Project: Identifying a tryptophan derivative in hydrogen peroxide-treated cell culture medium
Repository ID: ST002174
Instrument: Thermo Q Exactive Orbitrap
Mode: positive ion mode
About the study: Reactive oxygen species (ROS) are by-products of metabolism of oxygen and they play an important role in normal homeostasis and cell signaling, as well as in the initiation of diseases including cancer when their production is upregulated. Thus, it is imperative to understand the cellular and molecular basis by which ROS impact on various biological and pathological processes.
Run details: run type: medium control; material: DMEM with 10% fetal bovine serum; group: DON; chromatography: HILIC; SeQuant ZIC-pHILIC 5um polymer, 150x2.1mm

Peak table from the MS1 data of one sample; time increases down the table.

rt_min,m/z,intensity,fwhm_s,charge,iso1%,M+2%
19.64,203.0060,6.4e4,149,-,-,-
19.64,182.0232,4.6e4,149,-,-,-
19.64,166.0458,4.5e4,215,-,-,-
19.64,164.9203,4.4e4,47,-,-,-
19.67,180.0441,1.4e5,253,-,-,-
19.71,185.1717,2.3e5,7,-,-,-
19.71,165.0674,6.6e4,529,-,-,-
19.73,174.9917,1.9e5,12,-,-,-
19.73,175.2441,1.9e5,17,-,-,-
19.73,185.2634,8.2e4,17,-,-,-
19.77,166.0642,8.4e4,532,-,-,-
19.80,158.0921,2.7e5,29,-,-,-
19.80,124.0411,1.3e5,14,-,-,-
19.80,138.1052,1.2e5,13,-,-,-
19.80,162.9842,8.0e4,550,-,-,-
19.82,219.0821,1.3e5,29,-,-,-
19.84,219.1080,5.2e5,26,1,8,-
19.84,116.0707,4.3e5,41,-,-,-
19.84,386.2054,2.3e5,26,1,16,9
19.84,254.0914,1.1e5,27,-,-,-
19.84,396.2138,1.0e5,27,-,-,-
19.84,237.0799,5.6e4,30,-,-,-
19.84,121.9580,4.1e4,273,-,-,-
19.86,186.1329,8.3e4,18,-,-,-
19.88,127.0978,1.9e5,10,-,-,-
19.88,138.1052,1.4e5,5,-,-,-
19.88,238.1139,1.2e5,30,-,-,-
19.88,167.1033,1.1e5,34,-,-,-
19.88,359.2377,6.5e4,20,-,-,-
19.91,176.0789,4.8e4,25,-,-,-
19.93,197.1003,5.3e5,29,-,-,-
19.93,185.0807,3.5e5,14,-,-,-
19.93,207.1086,2.2e5,30,-,-,-
19.93,147.1125,1.8e5,112,-,-,-
19.93,349.2292,6.5e4,18,-,-,-
19.93,177.1187,5.6e4,31,-,-,-
19.93,253.0951,4.3e4,34,-,-,-
19.95,146.0922,5.2e4,34,-,-,-
19.95,264.0996,4.4e4,30,-,-,-
19.97,229.1162,2.3e5,29,-,-,-
19.97,175.0745,2.1e5,8,1,22,-
19.97,276.0734,4.0e4,29,-,-,-
19.99,138.1052,2.0e5,10,-,-,-
19.99,122.0845,1.1e5,38,-,-,-
20.01,184.1299,4.4e5,37,-,-,-
20.01,127.0978,2.6e5,20,-,-,-
20.01,136.1026,1.3e5,22,-,-,-
20.01,112.0872,1.2e5,60,-,-,-
20.01,70.0657,1.1e5,37,-,-,-
20.01,212.0379,7.0e4,49,-,-,-
20.01,248.1222,5.8e4,29,-,-,-
20.01,229.0902,5.7e4,26,-,-,-
20.01,145.1080,4.3e4,16,-,-,-
20.08,175.2462,5.4e4,43,-,-,-
20.10,158.0921,2.0e5,12,-,-,-
20.10,113.1076,4.8e4,257,-,-,-
20.12,212.1514,5.7e4,21,-,-,-
20.19,127.0727,4.2e4,314,-,-,-
20.21,185.1739,9.0e4,17,-,-,-
20.23,175.2443,8.6e4,7,-,-,-
20.25,175.0782,7.9e4,11,-,-,-
20.28,175.0764,2.7e5,16,-,-,-
20.30,175.1614,2.2e5,14,-,-,-
20.39,124.0412,1.4e5,44,-,-,-
20.46,185.0812,8.7e4,8,-,-,-
20.50,197.0078,5.1e4,247,-,-,-
20.53,175.0774,1.0e5,14,-,-,-
20.57,171.1488,4.4e5,756,-,-,-
20.57,125.0380,1.7e5,226,-,-,-
20.57,140.0211,3.9e4,482,-,-,-
20.66,185.0822,3.9e4,14,-,-,-
20.69,185.1728,4.6e4,12,-,-,-
20.92,83.0609,3.5e5,205,-,-,-
20.99,158.1537,1.6e5,731,-,-,-
21.06,114.0915,3.3e5,752,-,-,-
21.20,145.1082,2.3e5,30,1,4,-
21.20,139.0501,6.8e4,242,-,-,-
21.33,133.0971,4.2e4,179,-,-,-
21.36,141.0507,4.4e5,232,-,-,-
21.36,118.0977,1.0e5,42,-,-,-
21.47,212.0393,5.2e4,61,-,-,-
21.68,166.0459,5.2e4,264,-,-,-
21.70,146.1650,5.0e4,464,-,-,-
21.73,124.0413,1.3e5,36,-,-,-
21.93,301.1461,4.5e4,273,-,-,-
22.07,320.2170,4.7e4,51,-,-,-
22.21,158.1034,1.4e5,35,-,-,-
22.67,102.1281,5.2e4,684,-,-,-
22.74,212.0380,5.2e4,39,-,-,-
22.79,212.1494,4.8e4,32,-,-,-
22.90,212.1513,5.1e4,14,-,-,-
22.97,116.0021,7.3e4,228,-,-,-
22.99,193.0943,5.6e4,154,-,-,-
23.02,119.0397,2.6e5,175,-,-,-
23.02,197.0164,1.1e5,199,-,-,-
23.02,212.1494,5.1e4,12,-,-,-
23.04,157.1697,4.1e5,120,-,-,-
23.04,198.0004,8.1e4,197,-,-,-
23.06,124.0412,1.2e5,40,-,-,-
23.06,212.0393,5.4e4,24,-,-,-
23.09,250.0502,1.3e5,174,-,-,-
23.13,300.6443,1.9e5,395,1,5,-
23.16,157.0282,4.8e4,205,-,-,-
23.25,122.0064,1.4e5,243,-,-,-
23.29,406.1882,1.4e5,123,2,31,-
23.29,100.0248,5.5e4,247,-,-,-
23.32,120.0238,9.0e4,100,-,-,-
23.34,142.9385,6.2e4,234,-,-,-
23.36,137.9837,1.4e5,246,-,-,-
23.43,164.9202,9.3e4,69,-,-,-
23.43,182.0233,5.4e4,254,-,-,-
23.76,181.9385,5.9e4,22,1,21,-
23.78,163.1326,1.3e5,710,-,-,-
24.01,96.9578,9.8e4,245,-,-,-
24.01,78.9562,3.9e4,23,-,-,-
24.04,128.9266,4.6e5,5,-,-,-
24.04,128.9792,2.6e5,6,-,-,-
24.04,130.9665,1.5e5,239,-,-,-
24.04,120.9724,1.3e5,79,-,-,-
24.06,202.9210,2.6e5,63,-,-,-
24.06,144.9271,2.0e5,18,-,-,-
24.06,140.9712,1.9e5,16,-,-,-
24.06,162.9288,1.7e5,66,-,-,-
24.06,600.2820,1.4e5,20,1,24,-
24.06,116.0820,1.1e5,29,-,-,-
24.06,203.9550,9.1e4,62,-,-,-
24.06,136.9497,6.2e4,71,-,-,-
24.06,292.0739,6.0e4,36,-,-,-
24.06,128.8732,5.9e4,7,-,-,-
24.06,235.0796,5.0e4,193,-,-,-
24.09,186.9436,2.0e5,63,1,13,-
24.09,268.8923,1.9e5,17,-,-,-
24.09,582.2714,1.3e5,20,-,-,-
24.09,256.0580,1.2e5,17,-,-,-
24.09,180.9634,1.1e5,21,-,-,-
24.09,226.9356,1.1e5,21,-,-,-
24.09,252.9147,6.9e4,11,-,-,-
24.09,206.9426,6.3e4,13,-,-,-
24.09,296.0505,6.1e4,27,-,-,-
24.09,164.9297,5.4e4,66,-,-,-
24.09,204.9124,5.3e4,61,-,-,-
24.09,186.9115,5.3e4,13,-,-,-
24.09,250.8907,4.9e4,11,-,-,-
24.09,228.2315,4.5e4,670,-,-,-
24.13,484.8941,1.3e5,11,-,-,-
24.13,292.9072,1.2e5,19,-,-,-
24.13,308.8846,8.5e4,17,-,-,-
24.13,358.8789,6.7e4,19,-,-,-
24.13,270.8837,5.0e4,29,-,-,-
24.13,378.8782,4.5e4,17,-,-,-
24.13,356.8962,4.4e4,13,-,-,-
24.16,168.9845,2.2e5,10,-,-,-
24.16,972.7512,6.5e4,12,-,-,-
24.16,129.3591,6.3e4,14,-,-,-
24.16,374.8562,5.8e4,22,-,-,-
24.16,286.9270,5.5e4,13,-,-,-
24.16,398.8711,3.9e4,10,-,-,-
24.20,212.0320,2.5e5,22,-,-,-
24.20,318.7976,1.1e5,18,-,-,-
24.20,166.9744,8.2e4,29,-,-,-
24.20,310.8760,4.5e4,15,-,-,-
24.20,319.8943,4.0e4,16,-,-,-
24.23,168.9066,3.4e5,23,-,-,-
24.23,128.7763,1.2e5,18,-,-,-
24.23,128.9362,8.1e4,8,-,-,-
24.27,628.3173,7.3e4,12,-,-,-
24.27,210.9420,7.2e4,46,-,-,-
24.30,591.3566,2.0e5,47,-,-,-
24.30,980.7666,1.2e5,32,-,-,-
24.30,781.8038,1.0e5,20,-,-,-
24.30,582.3382,9.7e4,43,-,-,-
24.30,571.3486,7.4e4,18,-,-,-
24.30,214.9393,7.0e4,52,-,-,-
24.30,465.0629,5.8e4,16,-,-,-
24.34,129.0338,5.0e5,31,-,-,-
24.34,253.9616,8.7e4,44,-,-,-
24.34,616.8135,4.5e4,14,-,-,-
24.34,359.8949,4.0e4,12,-,-,-
24.37,279.2523,7.8e4,25,-,-,-
24.37,157.0770,6.6e4,31,-,-,-
24.37,666.8211,5.8e4,33,-,-,-
24.37,100.5300,5.8e4,8,-,-,-
24.37,128.9859,4.6e4,28,-,-,-
24.40,129.0060,2.3e5,44,-,-,-
24.40,970.7466,1.7e5,25,-,-,-
24.40,128.9244,1.2e5,21,-,-,-
24.40,252.0245,6.7e4,26,-,-,-
24.40,133.8413,6.5e4,23,-,-,-
24.40,212.9914,5.7e4,49,-,-,-
24.44,274.9912,3.1e5,37,-,-,-
24.44,190.9532,2.6e5,49,-,-,-
24.44,234.7205,1.9e5,32,-,-,-
24.44,398.8838,1.7e5,44,-,-,-
24.44,319.0016,1.5e5,25,-,-,-
24.44,678.7840,1.5e5,29,-,-,-
24.44,275.9386,1.1e5,44,-,-,-
24.44,904.7670,8.9e4,31,-,-,-
24.44,750.8040,8.3e4,25,-,-,-
24.44,381.0083,8.0e4,48,-,-,-
24.44,254.9317,7.0e4,50,-,-,-
